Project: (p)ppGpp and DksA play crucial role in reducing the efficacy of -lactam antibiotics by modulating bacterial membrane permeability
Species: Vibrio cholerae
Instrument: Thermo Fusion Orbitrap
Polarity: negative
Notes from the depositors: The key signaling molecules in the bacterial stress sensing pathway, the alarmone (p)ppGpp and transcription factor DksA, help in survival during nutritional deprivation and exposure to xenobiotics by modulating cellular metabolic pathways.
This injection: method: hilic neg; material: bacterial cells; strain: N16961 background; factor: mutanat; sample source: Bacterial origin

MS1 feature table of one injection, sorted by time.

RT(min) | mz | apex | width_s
7.47 | 679.0100 | 3.9e4 | 22
7.47 | 807.9910 | 3.6e4 | 25
7.47 | 966.5234 | 3.3e4 | 11
7.47 | 223.0623 | 2.9e4 | 13
7.47 | 140.9868 | 2.9e4 | 20
7.47 | 645.5180 | 2.8e4 | 18
7.47 | 966.9608 | 2.6e4 | 29
7.47 | 836.0086 | 2.4e4 | 13
7.47 | 703.4739 | 2.1e4 | 22
7.47 | 908.4815 | 2.1e4 | 16
7.47 | 370.0114 | 1.9e4 | 22
7.47 | 744.4751 | 1.9e4 | 22
7.47 | 281.9821 | 1.7e4 | 29
7.50 | 937.5027 | 4.8e4 | 16
7.50 | 577.0097 | 4.5e4 | 27
7.50 | 703.0283 | 4.5e4 | 25
7.50 | 884.5198 | 4.3e4 | 16
7.50 | 761.5150 | 4.0e4 | 23
7.50 | 749.0323 | 3.8e4 | 9
7.50 | 751.9832 | 3.3e4 | 16
7.50 | 971.9973 | 3.1e4 | 18
7.50 | 790.0341 | 3.1e4 | 18
7.50 | 729.9750 | 2.5e4 | 27
7.50 | 617.2225 | 1.8e4 | 16
7.50 | 85.5932 | 1.8e4 | 18
7.53 | 669.4795 | 5.2e4 | 29
7.53 | 874.4872 | 4.7e4 | 25
7.53 | 843.5180 | 4.6e4 | 18
7.53 | 691.2086 | 4.0e4 | 24
7.53 | 797.5439 | 4.0e4 | 18
7.53 | 511.0268 | 3.8e4 | 25
7.53 | 494.9955 | 3.7e4 | 29
7.53 | 225.1108 | 3.6e4 | 32
7.53 | 889.9937 | 3.5e4 | 23
7.53 | 222.9800 | 3.5e4 | 24
7.53 | 945.0108 | 3.3e4 | 14
7.53 | 814.4974 | 3.1e4 | 25
7.53 | 577.5665 | 3.0e4 | 18
7.53 | 833.9863 | 2.8e4 | 23
7.53 | 756.5423 | 2.6e4 | 24
7.53 | 412.9920 | 2.3e4 | 29
7.53 | 65.0832 | 2.1e4 | 14
7.53 | 594.9762 | 1.7e4 | 29
7.56 | 142.9959 | 5.4e4 | 57
7.56 | 899.0129 | 4.6e4 | 7
7.56 | 82.0031 | 3.6e4 | 31
7.56 | 787.9890 | 3.4e4 | 14
7.56 | 858.0124 | 3.0e4 | 14
7.56 | 977.0226 | 1.9e4 | 7
7.59 | 716.9973 | 5.4e4 | 5
7.59 | 582.9803 | 5.3e4 | 5
7.59 | 140.9183 | 5.2e4 | 11
7.59 | 828.9897 | 3.8e4 | 7
7.59 | 717.9673 | 3.6e4 | 5
7.59 | 140.9779 | 2.5e4 | 31
7.62 | 606.9989 | 3.6e4 | 11
7.62 | 84.9905 | 2.8e4 | 39
7.62 | 860.9386 | 2.6e4 | 5
7.62 | 576.9524 | 2.4e4 | 5
7.62 | 346.9740 | 2.3e4 | 7
7.62 | 688.9452 | 2.1e4 | 5
7.62 | 386.9433 | 2.1e4 | 39
7.62 | 598.9549 | 2.0e4 | 7
7.62 | 428.9771 | 2.0e4 | 5
7.65 | 450.9801 | 5.1e4 | 11
7.65 | 320.9712 | 3.2e4 | 45
7.65 | 125.0431 | 3.0e4 | 7
7.65 | 548.9573 | 2.6e4 | 11
7.65 | 606.9418 | 2.1e4 | 25
7.65 | 314.9688 | 2.0e4 | 5
7.65 | 232.9656 | 1.9e4 | 7
7.65 | 468.9460 | 1.5e4 | 12
7.68 | 204.9707 | 3.3e4 | 9
7.68 | 286.9739 | 2.8e4 | 9
7.68 | 100.9855 | 2.2e4 | 16
7.68 | 238.9682 | 2.0e4 | 25
7.68 | 466.9540 | 1.8e4 | 18
7.68 | 304.9401 | 1.1e4 | 18
7.68 | 450.9228 | 1.1e4 | 16
7.68 | 352.9458 | 8.3e3 | 11
7.68 | 346.9566 | 6.1e3 | 11
7.71 | 220.9446 | 2.5e4 | 35
7.71 | 384.9510 | 2.2e4 | 14
7.71 | 74.9617 | 1.6e4 | 42
7.71 | 222.9368 | 1.6e4 | 18
7.71 | 532.9259 | 9.5e3 | 14
7.71 | 368.9196 | 8.4e3 | 19
7.71 | 508.9388 | 8.1e3 | 9
7.71 | 548.9000 | 7.4e3 | 37
7.71 | 590.8848 | 6.5e3 | 12
7.71 | 344.9323 | 5.7e3 | 19
7.71 | 306.9371 | 4.9e3 | 7
7.74 | 566.9230 | 1.4e4 | 21
7.74 | 332.0592 | 1.3e4 | 23
7.74 | 484.9199 | 1.2e4 | 23
7.74 | 564.9312 | 1.0e4 | 19
7.74 | 356.1036 | 9.8e3 | 21
7.74 | 630.9032 | 9.1e3 | 21
7.74 | 524.9128 | 7.9e3 | 19
7.74 | 299.0064 | 7.6e3 | 28
7.74 | 648.9265 | 7.4e3 | 19
7.74 | 606.9165 | 7.3e3 | 12
7.74 | 296.0824 | 6.9e3 | 18
7.74 | 672.8880 | 6.2e3 | 9
7.74 | 568.9205 | 6.1e3 | 19
7.74 | 486.9172 | 5.8e3 | 21
7.74 | 728.9373 | 4.2e3 | 11
7.77 | 302.9479 | 2.1e4 | 25
7.77 | 336.9454 | 1.6e4 | 46
7.77 | 402.9169 | 1.5e4 | 27
7.77 | 458.9668 | 1.4e4 | 46
7.77 | 482.9279 | 1.4e4 | 30
7.77 | 646.9346 | 7.5e3 | 27
7.77 | 654.8641 | 6.4e3 | 28
7.77 | 204.9133 | 4.8e3 | 30
7.77 | 338.9372 | 4.8e3 | 19
7.80 | 418.9484 | 1.0e4 | 27
7.80 | 322.9112 | 8.7e3 | 19
7.80 | 442.9093 | 8.5e3 | 25
7.80 | 240.9079 | 8.1e3 | 53
7.80 | 516.9255 | 6.5e3 | 11
7.80 | 286.9165 | 6.3e3 | 18
7.80 | 688.8622 | 5.8e3 | 16
7.80 | 500.9516 | 5.8e3 | 25
7.80 | 584.8946 | 5.6e3 | 30
7.80 | 196.9001 | 5.3e3 | 104
7.80 | 340.9344 | 4.7e3 | 16
7.80 | 96.0089 | 4.6e3 | 23
7.83 | 524.9386 | 1.9e4 | 37
7.83 | 400.9249 | 1.4e4 | 46
7.83 | 132.8677 | 9.6e3 | 161
7.83 | 664.9012 | 7.5e3 | 28
7.83 | 338.9425 | 5.9e3 | 39
7.83 | 558.8537 | 5.6e3 | 35
7.83 | 622.8899 | 5.4e3 | 35
7.83 | 135.0503 | 4.7e3 | 30
7.83 | 420.9458 | 4.6e3 | 28
7.83 | 213.1860 | 4.6e3 | 23
7.86 | 442.9355 | 1.9e4 | 48
7.86 | 524.8555 | 5.9e3 | 28
7.86 | 564.8738 | 5.2e3 | 39
7.86 | 382.8865 | 4.3e3 | 32
7.89 | 320.9140 | 1.6e4 | 41
7.89 | 118.9516 | 1.5e4 | 48
7.89 | 418.8909 | 1.3e4 | 41
7.89 | 500.8939 | 1.3e4 | 46
7.89 | 144.9753 | 1.0e4 | 30
7.89 | 178.0734 | 8.9e3 | 11
7.89 | 360.9066 | 8.0e3 | 34
7.89 | 696.8489 | 7.5e3 | 44
7.89 | 466.8967 | 6.4e3 | 43
7.89 | 646.8772 | 6.1e3 | 43
7.89 | 314.8980 | 6.0e3 | 32
7.89 | 502.8915 | 5.9e3 | 37
7.89 | 396.9016 | 5.1e3 | 34
7.89 | 640.8583 | 4.5e3 | 18
7.92 | 376.9637 | 1.8e4 | 105
7.92 | 580.9051 | 6.5e3 | 48
7.92 | 404.9143 | 6.1e3 | 21
7.92 | 296.9269 | 5.7e3 | 23
7.92 | 704.8360 | 4.7e3 | 23
7.92 | 135.0309 | 4.7e3 | 62
7.92 | 157.0516 | 4.2e3 | 44
7.94 | 582.8972 | 1.4e4 | 35
7.94 | 119.9468 | 9.6e3 | 50
7.94 | 426.0225 | 7.8e3 | 60
7.94 | 302.8905 | 7.2e3 | 48
7.94 | 662.9085 | 6.1e3 | 44
7.94 | 460.8754 | 5.9e3 | 9
7.94 | 378.8725 | 5.7e3 | 41
7.94 | 436.9199 | 4.4e3 | 21
7.97 | 238.9108 | 2.3e4 | 85
7.97 | 117.0192 | 2.2e4 | 721
7.97 | 622.9158 | 9.3e3 | 46
7.97 | 680.8747 | 7.3e3 | 39
7.97 | 540.8866 | 6.7e3 | 35
7.97 | 279.2332 | 6.1e3 | 179
7.97 | 394.9042 | 5.5e3 | 55
7.97 | 606.8587 | 5.2e3 | 27
7.97 | 478.9121 | 4.5e3 | 30
7.97 | 183.1026 | 4.4e3 | 23
7.97 | 122.0358 | 4.2e3 | 19
8.00 | 154.0621 | 1.5e4 | 89
8.00 | 458.8835 | 9.7e3 | 23
8.00 | 474.9408 | 8.8e3 | 89
8.00 | 298.9318 | 7.1e3 | 57
8.00 | 154.9281 | 7.0e3 | 80
8.00 | 384.8936 | 6.5e3 | 48
8.00 | 338.9890 | 5.5e3 | 145
8.00 | 482.8707 | 5.3e3 | 37
8.00 | 532.8994 | 4.8e3 | 34
8.00 | 280.9086 | 4.2e3 | 12
8.03 | 92.9278 | 3.8e4 | 34
8.03 | 78.9589 | 1.1e4 | 97
8.03 | 375.2485 | 7.9e3 | 48
8.03 | 346.0560 | 6.1e3 | 71
8.03 | 278.9034 | 5.8e3 | 50
8.03 | 540.8295 | 5.7e3 | 37
8.03 | 600.8690 | 5.4e3 | 32
8.03 | 396.8438 | 5.1e3 | 41
